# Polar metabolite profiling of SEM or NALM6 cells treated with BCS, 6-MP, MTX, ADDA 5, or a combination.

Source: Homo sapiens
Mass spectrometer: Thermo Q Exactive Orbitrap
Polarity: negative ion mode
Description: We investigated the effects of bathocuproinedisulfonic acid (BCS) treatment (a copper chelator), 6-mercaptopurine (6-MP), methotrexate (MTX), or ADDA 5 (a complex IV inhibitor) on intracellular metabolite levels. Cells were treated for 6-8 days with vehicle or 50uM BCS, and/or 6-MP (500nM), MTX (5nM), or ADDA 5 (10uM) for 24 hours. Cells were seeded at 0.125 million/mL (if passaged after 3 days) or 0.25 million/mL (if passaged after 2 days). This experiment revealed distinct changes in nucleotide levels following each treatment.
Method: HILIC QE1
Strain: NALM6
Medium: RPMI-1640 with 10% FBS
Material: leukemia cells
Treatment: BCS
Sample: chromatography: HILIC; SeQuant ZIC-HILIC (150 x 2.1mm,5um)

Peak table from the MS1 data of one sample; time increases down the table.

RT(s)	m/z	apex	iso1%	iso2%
401	305.025	4.3e5	-	-
401	349.057	4.1e5	-	-
401	247.027	4.0e5	-	-
402	273.073	1.0e6	-	-
402	295.013	5.9e5	-	-
403	349.040	4.4e6	18	6
403	351.055	1.2e6	-	-
403	229.987	1.1e6	-	-
403	487.041	9.7e5	-	-
403	260.993	7.5e5	-	-
403	428.095	7.1e5	28	-
403	134.048	5.8e5	-	-
403	299.035	5.2e5	-	-
403	279.037	4.7e5	-	-
403	595.110	4.5e5	-	-
403	278.013	4.5e5	-	-
403	287.003	4.3e5	-	-
406	327.057	5.7e6	-	-
406	249.062	4.6e6	-	-
406	245.044	3.9e6	-	-
406	321.045	2.8e6	-	-
406	261.062	1.4e6	-	-
406	291.084	1.4e6	-	-
406	293.050	1.3e6	11	-
406	356.111	5.4e5	7	-
406	365.013	5.2e5	-	-
406	228.013	4.1e5	-	-
409	357.058	1.1e6	-	-
409	323.008	1.1e6	-	-
410	327.058	4.9e6	14	-
410	335.023	8.3e5	-	-
411	101.025	4.5e6	-	-
411	135.036	3.0e6	-	-
411	355.053	1.9e6	10	-
411	162.041	1.0e6	-	-
411	135.037	9.6e5	-	-
411	157.012	8.2e5	-	-
411	195.051	8.1e5	-	-
411	185.987	6.3e5	-	-
411	98.025	5.1e5	-	-
411	74.025	4.8e5	-	-
411	134.988	4.7e5	-	-
411	76.970	4.7e5	-	-
411	198.005	4.7e5	-	-
411	172.025	4.6e5	-	-
412	138.020	4.6e6	5	-
412	154.999	3.4e6	-	-
412	174.041	1.8e6	-	-
412	118.015	1.2e6	-	-
412	85.030	1.1e6	-	-
412	171.030	1.1e6	-	-
412	100.041	1.1e6	-	-
412	122.025	1.0e6	-	-
412	83.014	9.9e5	-	-
412	163.051	9.7e5	-	-
412	168.984	8.9e5	-	-
412	177.041	8.8e5	-	-
412	123.015	8.6e5	-	-
412	86.025	8.4e5	-	-
412	189.041	8.4e5	-	-
412	166.015	7.9e5	-	-
412	212.076	7.8e5	-	-
412	170.010	7.6e5	-	-
412	154.981	7.1e5	-	-
412	135.056	7.0e5	-	-
412	168.013	6.9e5	-	-
412	153.020	6.5e5	-	-
412	125.025	6.3e5	-	-
412	259.058	6.2e5	-	-
412	151.052	6.1e5	-	-
412	122.991	6.0e5	-	-
412	189.021	5.7e5	-	-
412	119.035	5.6e5	-	-
412	140.035	5.5e5	-	-
412	185.969	5.4e5	-	-
412	165.067	5.1e5	-	-
412	124.988	5.0e5	-	-
412	228.052	4.7e5	-	-
412	113.025	4.3e5	-	-
412	144.030	4.2e5	-	-
412	217.036	4.1e5	-	-
414	363.038	3.9e6	16	-
414	364.992	2.5e6	-	-
414	291.054	2.1e6	-	-
414	382.966	2.1e6	16	-
414	348.058	1.7e6	-	-
414	138.002	1.5e6	-	-
414	366.971	1.4e6	-	-
414	350.976	1.4e6	-	-
414	381.049	1.4e6	-	-
414	229.959	1.3e6	-	-
414	277.057	1.3e6	-	-
414	262.056	1.2e6	-	-
414	362.042	1.1e6	-	-
414	247.046	1.1e6	-	-
414	245.972	1.0e6	-	-
414	229.977	9.8e5	-	-
414	276.988	9.3e5	-	-
414	277.038	9.1e5	-	-
414	231.051	9.0e5	-	-
414	330.048	8.8e5	-	-
414	302.053	8.8e5	-	-
414	315.034	6.3e5	-	-
414	291.073	6.2e5	-	-
414	373.948	5.8e5	-	-
414	380.987	5.7e5	-	-
414	183.013	5.7e5	-	-
414	274.058	5.4e5	-	-
414	170.046	5.2e5	-	-
414	351.012	4.9e5	-	-
414	160.992	4.9e5	-	-
414	410.962	4.3e5	-	-
414	239.004	4.0e5	-	-
414	563.949	4.0e5	-	-
414	179.056	4.0e5	-	-
420	133.015	5.3e6	-	-
420	250.985	4.6e6	12	7
420	99.009	4.3e6	-	-
420	181.072	3.8e6	-	-
420	145.019	2.4e6	-	-
420	303.034	1.3e6	29	-
420	262.057	1.2e6	-	-
420	112.988	1.2e6	-	-
420	229.987	9.3e5	-	-
420	275.003	8.9e5	-	-
420	330.048	7.2e5	21	-
420	102.020	6.9e5	-	-
420	200.998	6.3e5	-	-
420	274.001	5.9e5	-	-
420	114.020	5.1e5	-	-
420	347.063	4.6e5	-	-
422	449.106	4.1e5	8	-
422	161.009	6.8e6	-	-
422	363.038	6.1e6	12	-
422	317.033	6.1e6	10	6
422	249.062	5.6e6	-	-
422	320.063	5.3e6	11	3
422	289.038	4.7e6	8	-
422	106.996	4.4e6	-	-
422	323.043	3.7e6	14	-
422	309.064	3.6e6	-	-
422	278.057	3.5e6	-	-
422	281.052	3.4e6	8	-
422	364.991	3.0e6	-	-
422	333.028	3.0e6	-	-
422	71.014	3.0e6	-	-
422	175.025	2.6e6	-	-
422	382.966	2.6e6	15	11
422	313.018	2.6e6	-	-
422	209.031	2.4e6	-	-
422	158.994	2.3e6	-	-
422	348.058	2.1e6	11	24
422	198.986	2.1e6	-	-
422	353.054	1.9e6	-	-
422	381.049	1.9e6	20	11
422	263.058	1.9e6	-	-
422	362.043	1.9e6	-	-
422	331.029	1.8e6	-	-
422	316.037	1.8e6	-	-
422	316.068	1.7e6	12	-
422	229.977	1.7e6	-	-
422	305.033	1.7e6	13	74
422	261.062	1.7e6	16	-
422	277.057	1.6e6	-	-
422	684.959	1.6e6	30	17
422	229.959	1.5e6	-	-
422	291.053	1.5e6	-	-
422	350.042	1.5e6	-	-
422	222.991	1.4e6	-	-
422	230.067	1.4e6	-	-
422	288.041	1.4e6	-	-
422	302.052	1.3e6	-	-
422	321.046	1.3e6	-	-
422	305.016	1.3e6	-	-
422	308.099	1.2e6	-	-
422	350.976	1.2e6	23	-
422	273.074	1.2e6	-	-
422	365.054	1.2e6	-	-
422	343.053	1.1e6	-	-
422	426.938	1.1e6	-	-
422	319.048	1.1e6	-	-
422	231.051	1.0e6	-	-
422	276.988	9.9e5	-	-
422	275.042	9.8e5	-	-
422	247.046	9.6e5	-	-
422	142.981	9.6e5	-	-
422	380.987	9.2e5	-	-
422	466.085	8.9e5	22	-
422	375.999	8.9e5	-	-
422	293.176	8.8e5	-	-
422	249.026	8.8e5	-	-
422	311.063	8.6e5	-	-
422	332.032	8.4e5	-	-
422	357.058	8.3e5	-	-
422	293.052	8.3e5	-	-
422	322.047	8.3e5	-	-
422	235.046	8.0e5	-	-
422	277.038	8.0e5	-	-
422	260.993	7.9e5	-	-
422	292.068	7.8e5	31	-
422	465.070	7.6e5	-	-
422	373.948	7.1e5	-	-
422	310.999	6.8e5	-	-
422	340.967	6.7e5	-	-
422	263.041	6.6e5	-	-
422	245.031	6.0e5	-	-
422	380.053	5.9e5	-	-
422	242.176	5.8e5	-	-
422	377.035	5.7e5	-	-
422	245.044	5.6e5	-	-
422	378.049	5.5e5	-	-
422	403.898	5.2e5	-	-
422	407.065	5.2e5	-	-
422	353.090	5.1e5	-	-
422	367.033	5.1e5	-	-
422	437.075	4.9e5	-	-
422	274.058	4.8e5	-	-
422	259.046	4.5e5	-	-
422	267.008	4.4e5	-	-
422	328.992	4.3e5	-	-
422	232.047	4.3e5	-	-
422	381.970	4.0e5	-	-
422	346.031	4.0e5	-	-
422	318.084	4.0e5	-	-
424	255.233	3.7e6	19	-
424	283.265	2.1e6	27	-
430	337.042	6.0e6	14	4
430	94.981	5.4e6	-	-
430	309.047	5.3e6	16	-
430	133.014	3.0e6	-	-
430	190.036	2.7e6	-	-
430	345.028	2.1e6	-	-
430	111.009	1.9e6	-	-
430	250.985	1.4e6	-	-
430	226.997	1.3e6	-	-
430	305.016	1.2e6	-	-
430	299.022	1.2e6	9	-
430	307.031	9.8e5	-	-
430	222.992	7.3e5	-	-
430	229.977	6.8e5	-	-
430	281.052	6.6e5	-	-
430	355.053	4.9e5	-	-
430	228.994	4.7e5	-	-
431	344.031	5.1e5	-	-
437	105.019	6.6e6	-	-
437	73.017	3.0e6	-	-
437	170.010	5.9e5	-	-
437	153.031	4.8e5	-	-
437	100.017	4.7e5	-	-
441	391.033	4.3e6	14	3
441	257.982	3.2e6	-	-
441	402.118	2.2e6	14	-
441	390.037	1.1e6	-	-
441	202.973	7.4e5	-	-
441	261.062	5.7e5	-	-
441	409.044	4.0e5	-	-
443	337.042	5.5e6	-	-
443	145.009	6.7e6	-	-
443	182.010	5.2e6	-	-
443	154.015	3.4e6	-	-
443	152.996	1.4e6	-	-
443	192.023	1.4e6	-	-
443	130.051	1.3e6	-	-
443	154.999	1.1e6	-	-
443	142.015	9.8e5	-	-
443	140.983	9.7e5	-	-
443	117.019	9.7e5	-	-
443	85.005	6.3e5	-	-
443	123.009	6.0e5	-	-
445	292.073	6.3e6	-	-
445	231.062	4.0e6	9	-
445	226.997	3.0e6	-	-
445	331.073	2.1e6	-	-
445	353.054	1.8e6	-	-
445	335.017	1.3e6	-	-
445	231.051	1.3e6	-	-
445	323.063	9.8e5	-	-
445	247.046	9.0e5	-	-
445	276.988	5.9e5	-	-
445	229.977	5.7e5	-	-
445	322.981	5.7e5	-	-
445	308.982	5.7e5	-	-
445	448.123	5.6e5	-	-
445	431.077	4.8e5	-	-
445	423.091	4.7e5	-	-
445	237.062	4.4e5	-	-
445	318.096	4.3e5	-	-
448	391.034	4.8e6	-	-
448	231.062	3.8e6	-	-
448	231.051	2.1e6	15	-
448	145.061	1.7e6	-	-
448	422.144	9.8e5	-	-
448	286.003	9.1e5	2	-
448	383.064	8.8e5	-	-
448	348.058	7.7e5	-	-
448	273.073	7.4e5	-	-
448	321.081	6.7e5	-	-
448	222.992	5.9e5	-	-
448	293.052	5.9e5	-	-
448	280.973	5.8e5	-	-
448	275.014	5.6e5	-	-
448	234.062	4.7e5	-	-
448	269.880	4.7e5	-	-
448	308.068	4.6e5	-	-
449	233.067	1.4e6	-	-
449	383.048	4.7e6	12	5
449	183.007	3.6e6	-	-
449	215.033	2.9e6	-	-
449	331.073	2.5e6	-	-
449	215.056	2.5e6	-	-
449	118.051	2.3e6	-	-
449	319.048	2.1e6	12	29
449	141.031	2.0e6	-	-
449	335.017	1.9e6	19	19
449	357.068	1.6e6	-	-
449	305.016	1.3e6	-	-
449	506.982	1.3e6	29	-
449	305.052	1.3e6	-	-
449	209.031	1.2e6	-	-
449	185.004	1.1e6	-	-
449	275.042	1.0e6	-	-
449	217.030	9.9e5	-	-
449	211.002	9.8e5	-	-
449	309.047	8.8e5	-	-
449	123.062	8.6e5	-	-
449	409.099	7.7e5	-	-
449	178.975	7.3e5	-	-
449	155.993	7.0e5	-	-
449	139.999	6.5e5	-	-
449	154.993	6.0e5	-	-
449	183.013	5.7e5	-	-
449	391.089	5.5e5	-	-
449	295.067	5.4e5	-	-
449	138.002	5.3e5	-	-
449	393.080	5.0e5	-	-
449	228.010	5.0e5	-	-
449	165.097	4.8e5	-	-
449	154.981	4.7e5	-	-
449	303.084	4.6e5	-	-
449	171.030	4.4e5	-	-
449	369.086	4.1e5	-	-
451	366.971	1.4e6	-	-
451	371.020	5.6e6	-	-
451	125.025	3.3e6	-	-
451	130.981	2.8e6	-	-
451	195.051	2.5e6	-	-
451	85.030	2.4e6	-	-
451	323.063	1.3e6	16	-
451	216.994	1.2e6	-	-
451	179.020	8.7e5	-	-
451	83.014	7.9e5	-	-
451	130.015	6.7e5	-	-
451	331.088	6.5e5	-	-
451	222.999	6.2e5	-	-
451	162.013	5.3e5	-	-
451	244.023	5.1e5	-	-
451	119.035	4.3e5	-	-
452	226.013	9.7e5	-	-
453	99.009	6.1e6	-	-
453	214.997	4.5e6	-	-
453	145.022	4.4e6	-	-
453	160.842	4.4e6	-	-
453	265.057	4.2e6	-	-
453	155.035	1.9e6	-	-
453	145.024	1.5e6	-	-
453	112.988	1.4e6	-	-
453	145.061	1.3e6	-	-
453	162.987	1.2e6	-	-
453	291.073	1.2e6	-	-
453	191.037	9.6e5	-	-
453	145.028	9.4e5	-	-
453	201.041	8.8e5	-	-
453	132.868	8.7e5	-	-
453	169.062	8.2e5	-	-
453	196.986	8.0e5	-	-
453	113.024	7.5e5	-	-
453	222.992	6.9e5	-	-
453	176.028	6.5e5	-	-
453	318.052	6.1e5	-	-
453	173.046	5.4e5	-	-
453	116.983	5.1e5	-	-
453	153.019	5.1e5	-	-
453	237.062	5.1e5	-	-
453	139.051	4.9e5	-	-
453	134.865	4.6e5	-	-
453	325.042	4.3e5	-	-
459	173.009	6.8e6	-	-
459	364.058	6.8e6	-	-
459	257.982	4.6e6	-	-
459	353.054	4.6e6	11	9
459	382.966	4.5e6	12	-
459	139.985	4.3e6	-	-
459	208.986	4.1e6	-	-
459	391.034	4.1e6	15	-
459	337.059	4.0e6	-	-
459	138.020	3.9e6	-	-
459	242.080	3.7e6	-	-
459	98.967	3.6e6	-	-
459	346.057	3.3e6	9	-
459	292.074	3.3e6	-	-
